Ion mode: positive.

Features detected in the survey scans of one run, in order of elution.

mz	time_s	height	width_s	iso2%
567.553	985	3.0e1	4	-
659.622	985	2.7e1	4	-
583.596	985	2.2e1	3	-
124.089	985	1.2e1	4	-
284.307	985	1.1e1	5	-
876.646	985	9.3e0	4	-
550.531	985	4.8e1	12	-
182.191	985	4.6e1	12	-
184.990	985	3.1e1	9	-
666.669	985	2.7e1	5	-
645.598	985	2.7e1	6	-
708.515	985	2.3e1	3	-
665.676	985	2.2e1	10	-
557.466	985	1.8e1	4	-
466.424	985	1.4e1	4	-
564.546	986	6.2e1	12	-
565.534	986	4.2e1	7	-
660.636	986	3.8e1	9	-
600.527	986	3.3e1	6	-
440.371	986	1.7e1	3	-
681.541	986	1.0e1	5	-
577.534	986	3.7e1	12	-
586.521	986	2.6e1	5	-
103.958	986	2.2e1	8	-
371.275	986	1.8e1	3	-
728.557	986	1.2e1	5	-
582.591	987	5.6e1	8	-
638.639	987	4.6e1	9	-
661.628	987	2.0e1	4	-
559.492	987	1.7e1	4	-
527.538	987	1.4e1	5	-
685.644	987	1.2e1	8	-
580.574	987	6.1e1	4	-
112.515	987	1.2e1	4	-
468.386	987	1.2e1	5	-
602.552	988	4.9e1	17	-
634.630	988	4.8e1	7	-
624.621	988	4.6e1	5	-
554.559	988	4.5e1	17	-
548.507	988	3.9e1	3	-
